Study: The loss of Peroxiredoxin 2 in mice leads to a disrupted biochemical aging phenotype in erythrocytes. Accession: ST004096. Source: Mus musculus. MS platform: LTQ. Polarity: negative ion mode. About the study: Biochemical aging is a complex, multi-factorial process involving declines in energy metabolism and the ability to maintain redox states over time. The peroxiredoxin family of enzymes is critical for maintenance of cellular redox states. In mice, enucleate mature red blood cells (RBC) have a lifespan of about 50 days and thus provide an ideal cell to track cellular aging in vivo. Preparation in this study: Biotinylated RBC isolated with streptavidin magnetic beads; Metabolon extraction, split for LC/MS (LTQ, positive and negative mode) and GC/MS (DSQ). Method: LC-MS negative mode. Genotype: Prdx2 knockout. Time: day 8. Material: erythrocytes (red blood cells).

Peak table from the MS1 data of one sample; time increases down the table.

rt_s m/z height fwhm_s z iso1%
242 335.6 1.1e3 9 - -
242 434.7 1.1e3 2 - -
242 313.2 1.0e4 2 1 33
242 524.3 2.0e3 9 - -
242 295.2 1.6e3 4 - -
242 540.4 1.4e3 6 - -
242 272.4 1.4e3 4 - -
242 287.2 1.2e3 4 - -
242 262.3 1.1e3 3 - -
242 531.5 1.0e3 3 - -
242 332.3 1.0e3 3 - -
243 215.1 4.6e3 2 - -
243 264.3 2.5e3 3 - -
243 448.3 2.4e3 2 - -
243 480.7 2.3e3 1 - -
243 523.4 1.7e3 4 - -
243 478.6 1.6e3 7 - -
243 584.2 1.6e3 5 - -
243 690.3 1.6e3 3 - -
243 246.1 1.6e3 2 - -
243 460.6 1.5e3 2 - -
243 727.9 1.4e3 3 - -
243 696.3 1.4e3 3 - -
243 468.9 1.3e3 5 - -
243 513.4 1.3e3 5 - -
243 617.3 1.3e3 2 - -
243 463.9 1.2e3 5 - -
243 621.3 1.2e3 3 - -
243 442.8 1.0e3 5 - -
243 253.2 6.7e3 3 - -
243 202.9 4.6e3 6 - -
243 477.8 2.6e3 5 - -
243 494.4 2.6e3 2 - -
243 463.2 1.8e3 3 - -
243 342.6 1.7e3 3 - -
243 376.8 1.7e3 3 - -
243 618.5 1.7e3 2 - -
243 361.1 1.7e3 2 - -
243 258.7 1.6e3 4 - -
243 367.9 1.5e3 3 - -
243 293.2 1.5e3 5 - -
243 480.2 1.5e3 3 - -
243 266.2 1.4e3 7 - -
243 497.2 1.4e3 2 - -
243 704.3 1.4e3 3 1 52
243 676.5 1.3e3 4 - -
243 402.6 1.2e3 7 - -
243 525.6 1.1e3 3 - -
243 453.3 1.1e3 5 - -
243 413.1 1.0e3 4 - -
243 748.1 1.0e3 3 - -
243 535.4 9.8e2 5 - -
244 316.0 7.6e3 2 - -
244 218.0 3.7e3 3 - -
244 120.4 3.7e3 18 - -
244 178.2 3.4e3 5 - -
244 311.3 2.9e3 4 - -
244 611.1 2.5e3 3 - -
244 414.1 2.4e3 2 - -
244 285.2 2.1e3 3 - -
244 605.1 2.0e3 5 - -
244 420.7 2.0e3 2 - -
244 410.6 1.8e3 3 - -
244 426.7 1.7e3 3 - -
244 490.8 1.6e3 2 - -
244 294.5 1.6e3 3 - -
244 437.2 1.6e3 3 - -
244 188.1 1.6e3 14 - -
244 457.5 1.5e3 3 - -
244 575.4 1.5e3 4 - -
244 414.9 1.5e3 5 - -
244 357.5 1.5e3 4 - -
244 464.6 1.4e3 3 - -
244 382.5 1.3e3 4 - -
244 544.2 1.3e3 3 - -
244 465.7 1.3e3 3 - -
244 606.6 1.3e3 2 - -
244 339.3 1.3e3 7 - -
244 566.8 1.2e3 3 - -
244 488.8 1.2e3 2 - -
244 403.5 1.1e3 3 - -
244 526.7 1.1e3 4 - -
244 487.7 1.1e3 2 - -
244 587.8 8.3e3 2 1 46
244 155.3 5.2e3 4 - -
244 434.5 2.9e3 2 - -
244 216.4 2.6e3 2 - -
244 174.2 2.4e3 4 - -
244 935.2 2.1e3 2 - -
244 476.3 1.9e3 3 - -
244 325.8 1.7e3 4 - -
244 406.7 1.6e3 5 - -
244 572.8 1.5e3 3 - -
244 380.1 1.4e3 2 1 42
244 346.8 1.3e3 3 - -
244 236.1 1.3e3 3 - -
244 647.5 1.1e3 5 - -
244 610.1 1.1e3 4 - -
244 452.4 9.9e2 3 - -
245 475.6 2.3e3 2 - -
